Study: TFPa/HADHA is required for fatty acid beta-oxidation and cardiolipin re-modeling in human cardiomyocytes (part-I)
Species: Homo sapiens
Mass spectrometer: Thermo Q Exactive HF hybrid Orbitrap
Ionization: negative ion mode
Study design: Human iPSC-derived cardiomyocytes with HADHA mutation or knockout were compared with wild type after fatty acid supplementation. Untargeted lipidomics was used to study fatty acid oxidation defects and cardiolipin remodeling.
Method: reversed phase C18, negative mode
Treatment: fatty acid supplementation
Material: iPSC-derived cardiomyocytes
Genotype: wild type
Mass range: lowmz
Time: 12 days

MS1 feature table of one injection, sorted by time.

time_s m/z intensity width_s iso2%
539 212.928 1.3e5 4 -
539 239.059 1.3e5 3 -
539 212.052 1.3e5 5 -
539 212.059 4.4e5 14 -
540 508.350 1.7e5 5 -
540 212.925 1.6e5 6 -
540 101.932 6.0e5 6 -
540 363.257 1.3e5 2 -
540 192.958 1.3e5 3 -
540 112.984 9.0e5 6 -
542 212.133 7.4e5 4 -
542 119.946 4.1e5 19 -
542 212.056 2.0e5 3 -
542 137.035 1.2e5 6 -
543 212.065 7.5e5 49 -
543 395.266 1.6e5 18 -
544 122.035 1.4e5 4 -
544 212.925 1.6e5 5 -
546 212.100 1.3e5 3 -
546 705.554 1.2e5 3 -
547 159.975 8.0e5 38 -
547 713.496 1.4e5 6 -
547 215.897 1.4e5 8 -
548 208.353 1.5e5 19 -
549 122.035 2.1e5 9 -
550 212.133 7.2e5 4 -
550 114.935 2.7e5 20 -
550 726.503 2.6e5 6 -
550 481.331 2.1e5 21 -
550 212.926 1.8e5 3 -
550 211.229 1.8e5 4 -
550 203.023 1.7e5 13 -
550 795.596 1.5e5 13 -
551 740.013 2.4e5 5 -
551 102.931 2.2e5 24 -
551 112.984 9.8e5 3 -
551 132.019 3.5e5 50 -
551 158.938 1.5e5 10 -
552 739.512 2.3e5 4 -
552 116.927 8.2e5 25 -
552 139.006 5.7e5 21 -
553 220.020 2.5e5 65 -
554 208.350 1.3e5 4 -
554 465.326 1.2e5 5 -
554 493.359 1.5e5 5 -
554 258.252 1.2e5 4 -
554 212.056 2.6e5 4 -
554 114.935 2.2e5 5 -
554 297.244 1.3e5 7 -
555 215.900 1.3e5 9 -
555 129.055 1.2e5 4 -
555 212.019 8.1e5 2 -
555 577.415 1.5e5 6 -
556 862.685 2.1e5 3 -
556 820.643 1.9e5 9 -
556 805.625 1.7e5 14 -
556 806.627 1.7e5 4 -
556 158.938 1.5e5 8 -
556 239.059 1.5e5 3 -
556 777.594 1.2e5 3 -
556 122.035 1.7e5 19 -
556 134.046 1.2e5 9 -
557 212.016 7.8e5 3 -
557 212.097 1.6e5 4 -
558 212.133 6.7e5 3 -
558 211.229 1.6e5 5 -
559 366.994 1.2e5 3 -
559 370.244 2.3e5 24 -
559 508.349 2.0e5 3 -
559 363.258 1.3e5 6 -
559 212.052 1.2e5 4 -
560 109.039 3.6e5 78 -
560 143.990 2.4e5 29 -
560 114.935 2.0e5 4 -
561 139.006 5.0e5 6 -
561 115.920 8.8e5 3 -
562 795.596 1.7e5 9 -
563 211.228 1.8e5 4 -
563 212.926 1.7e5 3 -
563 208.353 1.5e5 14 -
563 215.897 1.5e5 14 -
563 212.018 8.0e5 4 -
563 239.095 1.3e5 7 -
565 212.097 1.3e5 14 -
565 212.134 5.2e5 2 -
566 212.059 3.7e5 27 -
566 212.100 1.3e5 9 -
566 212.130 7.5e5 4 -
567 101.932 6.2e5 4 -
567 116.920 2.1e5 19 -
567 222.017 1.3e5 2 -
568 172.993 1.4e5 19 -
569 822.615 1.2e5 16 -
570 109.039 3.2e5 145 -
570 820.643 1.8e5 15 -
570 215.899 1.4e5 3 -
570 208.350 1.4e5 6 -
570 330.964 1.2e5 3 -
571 212.132 8.0e5 8 -
572 114.935 2.5e5 24 -
573 212.015 6.3e5 2 -
575 316.984 1.2e5 5 -
576 211.228 2.3e5 3 -
576 212.926 2.2e5 4 -
576 158.938 1.5e5 10 -
577 116.927 7.7e5 16 -
577 178.942 1.4e5 10 -
577 215.900 1.3e5 4 -
578 212.129 7.0e5 5 -
578 214.080 5.8e5 129 -
578 116.024 1.8e5 45 -
579 212.052 1.5e5 5 -
580 212.065 7.6e5 30 -
580 212.925 1.6e5 4 -
580 146.024 1.2e5 12 -
581 212.021 6.6e5 3 -
581 215.900 1.4e5 4 -
582 214.080 5.7e5 23 -
582 212.056 2.4e5 22 -
582 136.051 1.2e5 4 -
583 122.035 1.8e5 11 -
583 208.350 1.4e5 6 -
584 133.040 1.3e5 7 -
585 212.130 8.1e5 13 -
585 102.931 2.3e5 45 -
585 329.191 1.4e5 15 -
585 239.095 1.3e5 6 -
585 101.932 7.6e5 16 -
585 128.034 1.2e5 4 -
587 212.052 1.2e5 3 -
588 212.016 6.4e5 7 -
588 212.093 2.2e5 11 -
588 211.228 2.6e5 3 -
588 212.926 2.6e5 4 -
588 208.351 1.5e5 4 -
588 215.897 1.4e5 8 -
589 160.973 2.9e5 66 -
589 114.935 2.3e5 11 -
589 273.135 1.2e5 7 -
589 178.061 1.8e5 12 -
589 259.119 1.3e5 5 -
589 311.296 1.2e5 3 -
590 212.134 6.1e5 2 -
590 212.019 7.8e5 3 -
591 107.024 1.5e5 32 -
591 282.252 1.6e5 4 -
592 934.730 1.5e5 18 -
592 473.282 1.2e5 4 -
592 373.010 1.2e5 4 -
593 139.006 5.7e5 42 -
593 141.052 2.9e5 56 -
593 172.957 1.3e5 7 -
594 116.920 2.0e5 5 -
594 158.938 1.5e5 6 -
594 185.046 1.2e5 7 -
595 256.083 1.3e5 9 -
595 211.226 1.2e5 4 -
595 305.023 1.2e5 10 -
596 212.052 1.5e5 6 -
596 215.896 1.4e5 5 -
596 212.014 3.6e5 2 -
596 282.252 1.4e5 4 -
596 208.353 1.4e5 10 -
596 203.990 1.3e5 9 -
597 212.018 7.7e5 7 -
597 805.625 1.6e5 4 -
597 140.985 1.4e5 4 -
597 212.127 4.8e5 6 -
599 212.132 7.9e5 6 -
599 141.052 3.0e5 8 -
599 212.097 1.4e5 5 -
599 212.015 5.1e5 5 -
599 157.970 1.5e5 4 -
599 123.055 1.2e5 7 -
599 366.993 1.2e5 2 -
600 212.926 2.0e5 5 -
600 212.059 3.4e5 6 -
600 211.228 1.9e5 5 -
601 203.023 1.8e5 9 -
602 218.006 2.2e5 73 -
603 101.932 7.2e5 20 -
603 877.664 1.3e5 5 -
603 116.927 7.0e5 30 -
603 892.682 1.9e5 4 -
604 212.097 1.3e5 2 -
604 403.307 1.3e5 14 -
605 141.000 5.2e5 67 -
605 212.090 4.5e5 33 -
605 133.051 1.2e5 5 -
606 215.900 1.3e5 3 -
606 208.350 1.2e5 3 -
607 212.021 6.3e5 4 -
607 158.938 1.7e5 3 -
609 469.266 1.4e5 8 -
609 329.191 1.3e5 7 -
610 140.985 1.7e5 3 -
610 116.933 1.4e5 7 -
610 365.267 1.6e5 3 -
610 232.965 1.3e5 3 -
611 243.953 5.5e5 10 -
611 114.935 2.2e5 14 -
611 339.233 1.9e5 10 -
611 185.910 1.3e5 2 -
612 120.055 3.6e5 11 -
612 114.935 2.0e5 2 -
612 282.252 1.8e5 7 -
612 311.296 1.3e5 2 -
612 345.137 1.2e5 3 -
613 119.946 6.6e5 48 -
613 129.975 2.9e5 30 -
613 122.035 2.0e5 33 -
613 211.229 1.4e5 3 -
614 211.226 1.8e5 5 -
614 159.985 1.3e5 4 -
614 934.729 2.3e5 5 -
614 114.935 2.0e5 4 -
614 508.377 1.4e5 3 -
614 849.633 1.3e5 2 -
614 141.052 4.1e5 12 -
614 819.641 3.7e5 23 37
614 363.258 2.0e5 7 -
614 672.416 1.4e5 4 -
614 778.596 1.4e5 3 -
614 223.984 1.3e5 2 -
614 105.045 1.2e5 6 -
615 132.019 3.6e5 22 -
615 157.970 2.7e5 4 -
615 297.280 1.4e5 2 -
615 941.738 1.3e5 3 43
615 199.170 1.3e5 17 -
615 347.171 1.3e5 3 -
615 115.039 1.3e5 3 -
615 605.447 1.2e5 3 -
615 143.990 3.0e5 40 -
615 118.968 1.6e5 5 -
615 178.942 1.3e5 3 -
616 117.045 1.3e5 11 -
617 212.056 2.1e5 3 -
618 403.307 1.5e5 6 -
618 208.350 1.4e5 12 -
619 212.130 7.8e5 3 -
619 330.964 2.1e5 9 -
619 212.925 1.7e5 3 -
619 211.227 1.6e5 3 -
619 256.959 1.6e5 4 -
619 215.900 1.5e5 7 -
619 389.291 1.3e5 13 -
619 391.432 1.2e5 8 -
619 253.217 1.7e5 6 -
619 305.023 1.4e5 3 -
619 248.960 1.4e5 3 -
619 185.081 1.3e5 3 -
620 577.415 3.3e5 17 -
620 294.179 1.8e5 9 -
620 891.724 1.4e5 3 -
620 300.127 1.2e5 12 -
621 212.020 8.0e5 7 -
621 141.052 5.7e5 7 -
621 144.027 2.4e5 7 -
621 117.008 1.4e5 2 -
622 172.993 1.5e5 6 -
622 197.048 1.4e5 3 -
622 212.059 4.1e5 17 -
622 282.252 1.9e5 5 -
622 337.236 1.5e5 3 -
622 379.197 1.4e5 8 -
622 391.427 1.3e5 6 -
623 119.946 8.1e5 12 -
623 619.462 3.6e5 9 -
623 143.990 3.4e5 8 -
623 164.046 2.9e5 130 -
623 934.730 2.0e5 9 -
623 917.739 1.9e5 5 -
623 777.593 1.8e5 8 -
623 473.282 1.8e5 3 -
623 705.554 1.7e5 6 -
623 159.985 1.5e5 2 -
623 893.682 1.5e5 7 -
623 111.019 1.4e5 3 -
623 578.417 1.3e5 8 -
623 156.056 1.2e5 7 -
623 391.150 1.2e5 8 -
623 891.680 3.0e5 18 -
623 258.252 2.1e5 7 -
623 285.271 1.3e5 6 -
625 121.943 3.1e5 6 -
625 129.975 2.7e5 10 -
625 933.728 2.6e5 10 -
625 116.920 2.3e5 3 -
625 266.963 1.3e5 7 -
625 101.980 1.2e5 2 -
625 114.935 1.9e5 4 -
625 352.978 1.8e5 4 -
625 334.951 1.2e5 6 -
625 214.080 6.4e5 25 -
625 120.055 3.5e5 18 -
626 145.050 1.3e5 4 -
627 117.045 1.3e5 11 -
627 212.017 8.2e5 6 -
627 134.035 2.3e5 46 -
627 140.985 1.5e5 11 -
628 119.946 4.9e5 5 -
628 820.643 2.2e5 3 -
628 805.625 1.3e5 2 -
628 208.353 1.5e5 10 -
628 157.086 1.3e5 4 -
628 215.896 1.5e5 11 -
629 102.956 2.0e5 52 -
629 493.361 1.8e5 5 -
629 341.128 1.5e5 8 -
629 108.019 1.3e5 6 -
630 212.087 9.0e5 49 -
630 212.927 1.9e5 3 -
630 211.227 1.8e5 4 -
631 171.066 1.5e5 3 -
631 212.097 1.4e5 12 -
631 166.993 1.3e5 9 -
631 933.728 2.4e5 8 -
631 969.770 1.8e5 3 -
631 185.911 1.3e5 2 -
631 223.985 1.2e5 2 -
632 212.132 7.4e5 6 -
632 201.025 5.5e5 279 -
632 243.953 5.3e5 9 -
632 141.052 4.0e5 5 -
632 212.021 3.9e5 3 -
632 892.682 2.3e5 17 -
632 465.326 2.1e5 7 -
632 118.968 1.8e5 9 -
632 157.970 1.7e5 3 -
633 391.319 1.6e5 2 -
633 199.170 1.4e5 3 -
633 672.416 1.3e5 3 -
633 831.659 1.3e5 8 -
633 114.935 2.1e5 3 -
633 156.990 1.7e5 12 -
633 445.354 1.4e5 3 -
634 212.056 2.3e5 4 -
634 212.018 7.8e5 4 -
634 116.927 6.3e5 13 -
634 141.000 5.4e5 73 -
634 140.985 1.4e5 4 -
634 605.447 1.2e5 13 -
634 451.310 1.3e5 3 -
635 101.932 6.9e5 14 -
635 395.266 1.2e5 6 -
635 174.954 2.4e5 17 -
635 114.935 2.2e5 2 -
635 220.020 1.5e5 16 -
636 214.080 5.9e5 30 -
636 160.973 2.6e5 17 -
636 192.958 1.5e5 4 -
636 212.925 1.5e5 3 -
637 211.229 1.5e5 4 -
637 178.061 1.4e5 8 -
637 212.021 3.9e5 1 -
637 329.191 1.6e5 9 -
637 212.051 1.4e5 8 -
638 212.093 2.9e5 9 -
638 212.928 1.6e5 3 -
638 114.935 2.0e5 4 -
639 212.097 1.5e5 4 -
639 212.056 2.8e5 3 -
639 311.296 1.9e5 3 -
639 508.377 1.7e5 2 -
639 943.754 1.5e5 3 -
640 212.015 6.3e5 6 -
640 383.175 2.4e5 14 -
640 620.465 1.8e5 3 -
640 130.040 3.1e5 11 -
640 893.684 1.2e5 4 -
641 317.161 1.6e5 6 -
641 156.056 1.4e5 9 -
641 240.106 1.2e5 3 -
641 212.021 5.1e5 3 -
641 127.036 4.1e5 12 -
641 294.180 1.6e5 9 -
641 273.979 1.6e5 6 -
641 313.192 1.2e5 4 -
642 212.130 8.3e5 10 -
642 188.971 8.0e5 146 -
642 262.976 5.6e5 9 -
642 323.221 2.0e5 6 -
642 256.959 1.7e5 10 -
642 453.235 1.3e5 7 -
642 185.046 1.3e5 14 -
642 186.039 1.2e5 4 -
642 337.236 2.1e5 7 -
642 893.738 2.0e5 5 48
642 212.100 1.4e5 7 -
642 241.108 1.4e5 19 -
642 172.957 1.3e5 11 -
642 172.993 1.3e5 8 -
642 347.171 1.2e5 3 -
643 255.073 2.0e5 15 -
643 248.960 1.5e5 6 -
643 351.252 1.3e5 5 -
643 231.052 1.3e5 5 -
643 245.068 2.7e5 17 -
643 129.055 1.4e5 6 -
